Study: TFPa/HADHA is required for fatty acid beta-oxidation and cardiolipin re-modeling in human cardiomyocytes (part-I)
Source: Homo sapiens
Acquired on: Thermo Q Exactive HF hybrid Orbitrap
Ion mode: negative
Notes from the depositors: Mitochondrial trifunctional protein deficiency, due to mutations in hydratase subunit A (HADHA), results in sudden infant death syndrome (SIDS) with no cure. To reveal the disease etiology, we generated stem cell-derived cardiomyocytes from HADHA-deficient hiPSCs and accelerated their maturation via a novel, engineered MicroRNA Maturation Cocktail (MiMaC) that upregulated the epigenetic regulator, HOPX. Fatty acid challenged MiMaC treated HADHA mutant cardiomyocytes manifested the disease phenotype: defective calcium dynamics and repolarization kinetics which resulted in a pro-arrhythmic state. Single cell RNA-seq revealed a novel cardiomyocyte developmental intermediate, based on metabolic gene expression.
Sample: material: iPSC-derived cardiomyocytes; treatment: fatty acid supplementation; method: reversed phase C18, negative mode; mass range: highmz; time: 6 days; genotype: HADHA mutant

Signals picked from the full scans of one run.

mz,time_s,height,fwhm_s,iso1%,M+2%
1580.4869,325,2.0e4,3,-,-
1564.9190,325,1.7e4,2,-,-
1351.9378,325,4.2e4,3,144,-
1731.7282,325,2.4e4,2,167,-
1589.1926,326,4.2e4,3,-,-
1490.0603,326,3.0e4,4,94,-
1479.9830,327,2.4e4,22,-,-
1951.9380,327,2.0e4,3,140,-
1450.0848,327,7.6e4,3,82,39
1499.0647,327,4.5e4,3,-,-
1530.1358,327,4.3e4,2,35,-
1328.0500,327,4.1e4,2,95,-
1710.1876,327,3.5e4,2,94,-
1361.9265,327,1.8e4,3,-,-
1679.9749,327,1.8e4,3,-,-
1516.0731,327,1.1e5,3,107,-
1558.1214,327,1.1e5,3,109,-
1546.1203,327,2.7e4,2,102,-
1965.4485,327,2.4e4,3,126,-
1964.9498,327,2.1e4,3,-,-
1696.1693,327,2.0e4,2,106,-
1365.4488,327,1.7e4,2,113,-
1758.2485,327,1.6e4,2,-,-
1686.1879,328,9.6e4,5,90,45
1673.1767,328,6.1e4,6,65,-
1664.1849,328,4.4e4,3,103,-
1543.0926,328,3.5e4,4,-,-
1505.0697,328,2.5e4,2,52,24
1525.1306,328,1.9e4,2,-,-
1573.1335,328,1.5e4,2,-,-
1312.0554,328,1.2e5,4,88,50
1236.0248,328,8.4e4,3,99,42
1260.0250,328,4.5e4,3,71,-
1736.2011,328,4.1e4,3,114,51
1704.2166,328,2.9e4,3,123,83
1965.9539,328,2.6e4,3,76,-
1978.4596,328,2.5e4,4,-,-
1458.0554,328,2.2e4,2,-,-
1362.9312,328,1.6e4,3,-,-
1556.1542,329,6.7e4,3,-,-
1300.0555,329,4.5e4,4,87,59
1722.1884,329,4.0e4,3,98,50
1382.1186,329,3.8e4,3,89,51
1650.1653,329,2.2e4,6,84,94
1977.9565,329,2.1e4,4,139,-
1690.1952,329,2.0e4,3,81,-
1629.9444,329,1.7e4,3,-,-
1788.1888,329,1.6e4,3,-,-
1980.4672,329,1.6e4,3,-,-
1637.1485,329,1.6e4,3,-,-
1712.2041,329,1.1e5,4,104,56
1990.9669,329,2.0e4,3,127,-
1762.1919,329,1.6e4,4,-,-
1967.4595,329,1.5e4,2,-,-
1666.2010,329,7.2e4,4,77,52
1979.9673,329,2.9e4,3,-,-
1979.4651,329,2.6e4,4,-,-
1370.8623,329,1.6e4,4,-,-
1789.1933,329,1.6e4,3,-,-
1698.1880,330,1.0e5,5,111,56
1608.1684,330,8.4e4,3,60,-
1715.2030,330,3.0e4,4,-,-
1574.1344,331,1.1e5,6,84,-
1672.1731,331,6.4e4,6,-,-
1624.1591,331,4.2e4,4,87,-
1685.1759,331,2.8e4,4,-,-
1588.1731,331,2.6e4,5,-,-
1275.8288,331,2.3e4,4,89,49
1689.1915,331,2.2e4,4,-,-
1572.2036,331,2.1e4,3,105,-
1330.9291,331,2.1e4,3,61,-
1659.1681,331,1.9e4,2,-,-
1454.1355,331,1.8e4,1,-,-
1649.1536,331,1.7e4,4,-,-
1466.0494,331,5.7e4,4,111,-
1452.1321,331,4.8e4,3,-,-
1567.1114,331,2.0e4,3,-,-
1598.1641,331,3.5e4,3,92,-
1480.1189,331,1.9e4,1,-,-
1638.2104,331,3.9e4,4,103,-
1514.1416,331,3.1e4,4,-,-
1449.1381,331,2.9e4,2,-,-
1675.1702,331,1.9e4,3,-,-
1648.1497,331,1.9e4,4,-,-
1472.1045,331,1.7e4,2,85,-
1456.0455,332,1.1e5,3,87,39
1612.1922,332,7.4e4,3,100,-
1249.8146,332,7.1e4,4,75,29
1570.1014,332,5.8e4,3,82,-
1453.1317,332,4.4e4,3,-,-
1464.1215,332,3.8e4,3,94,-
1525.1315,332,2.9e4,4,-,-
1596.1158,332,2.5e4,4,84,-
1329.9261,332,1.8e4,3,-,-
1363.0605,332,2.0e4,3,99,45
1594.1067,332,1.7e4,4,-,-
1470.0709,332,6.3e4,7,31,-
1569.1226,332,1.8e4,4,-,-
1498.1263,333,3.8e4,4,47,-
1644.2136,333,2.4e4,3,49,-
1490.0594,333,2.0e4,4,-,-
1561.1347,333,1.2e5,6,81,-
1636.1404,333,8.4e4,3,44,-
1211.7505,333,5.6e4,5,-,-
1281.0578,333,5.2e4,4,39,-
1620.1114,333,4.6e4,3,91,-
1482.0707,333,3.4e4,4,-,-
1541.0727,333,1.8e4,1,-,-
1552.3667,333,1.5e4,2,-,-
1280.0583,334,5.0e4,4,-,-
1660.1492,334,3.4e4,4,86,-
1471.1454,334,2.9e4,1,64,-
1441.0273,334,2.4e4,5,-,-
1515.1208,334,2.1e4,2,-,-
1267.8624,334,1.6e4,2,-,-
1609.1309,334,7.2e4,6,144,-
1521.0968,334,6.9e4,6,-,-
1481.0764,334,6.1e4,4,-,-
1531.1032,334,8.1e4,2,-,-
1533.8513,334,4.6e4,2,-,-
1212.7543,334,4.4e4,5,49,-
1483.0658,334,2.5e4,4,-,-
1308.8232,335,9.1e4,4,42,17
1413.0776,335,8.3e4,3,81,56
1611.1401,335,8.2e4,7,48,-
1608.1250,335,7.1e4,6,-,-
1480.0761,335,6.5e4,4,-,-
1368.8436,335,5.0e4,4,50,12
1380.9382,335,3.8e4,3,65,14
1534.3185,335,3.8e4,3,-,-
1632.0497,335,3.3e4,3,93,-
1379.9306,335,2.5e4,3,-,-
1265.8543,335,2.5e4,4,115,-
1314.0726,335,2.5e4,3,-,-
1337.8911,335,1.6e4,2,-,-
1327.8083,335,2.7e4,4,74,-
1290.8793,335,2.3e4,3,102,-
1540.1331,336,6.9e4,5,66,-
1515.1093,336,4.9e4,4,-,-
1303.0663,336,3.6e4,2,-,-
1565.1279,336,3.4e4,2,-,-
1315.0728,336,2.3e4,4,37,-
1511.3177,336,1.8e4,2,-,-
1662.1570,336,1.7e4,6,-,-
1344.8311,336,1.6e4,3,-,-
1356.0835,336,2.2e4,2,104,-
1510.8596,336,1.7e4,2,-,-
1307.8194,336,1.1e5,5,-,-
1507.0831,336,3.0e4,2,-,-
1548.1036,336,2.8e4,2,79,-
1595.2125,336,2.8e4,3,71,-
1539.1033,336,1.1e5,4,-,-
1586.1281,336,1.1e5,8,82,44
1559.0782,336,9.7e4,5,-,-
1582.0787,336,7.8e4,4,98,-
1367.8418,336,5.8e4,4,-,-
1389.0756,336,2.5e4,5,93,45
1616.0615,336,2.0e4,3,-,-
1442.0304,336,1.8e4,1,-,-
1571.2121,337,1.8e4,2,-,-
1566.1087,337,3.6e4,3,-,-
1614.0715,338,1.8e4,3,99,-
1622.1313,338,2.4e4,11,72,-
1617.0490,338,1.8e4,2,-,-
1490.1101,338,5.7e4,3,43,-
1596.1236,338,3.0e4,3,-,-
1588.1733,338,5.0e4,1,-,-
1483.0549,338,2.5e4,2,-,-
1607.1027,338,2.3e4,3,-,-
1590.1863,338,3.5e4,3,63,-
1524.0965,338,3.2e4,2,-,-
1606.1706,338,2.7e4,4,-,-
1499.1252,338,2.4e4,2,-,-
1434.0902,338,2.1e4,2,78,-
1597.1206,338,2.9e4,2,52,39
1566.0846,339,3.2e4,2,117,-
1571.1095,339,2.9e4,1,-,-
1606.0953,339,2.1e4,3,-,-
1644.1696,339,1.6e4,2,-,-
1498.1172,339,4.7e4,2,-,-
1614.1929,339,2.5e4,2,-,-
1543.0943,339,6.5e4,5,-,-
1379.8418,339,2.2e4,4,-,-
1369.8144,339,1.7e4,3,104,93
1540.0677,340,9.0e4,4,105,-
1442.0724,340,2.7e4,4,128,-
1393.8568,340,8.2e4,4,75,36
1568.1240,340,8.1e4,5,90,-
1490.0488,340,7.6e4,3,-,-
1576.1257,340,6.8e4,3,112,-
1592.1299,340,6.0e4,4,96,97
1548.0759,340,4.5e4,2,86,-
1398.0864,340,4.2e4,4,-,-
1618.1369,340,3.7e4,6,-,-
1549.1617,340,3.5e4,2,-,-
1612.1777,340,2.6e4,4,98,-
1336.8466,340,2.3e4,3,-,-
1380.8454,340,2.2e4,3,46,-
1249.8638,340,1.6e4,8,-,-
1607.0788,340,1.5e4,2,-,-
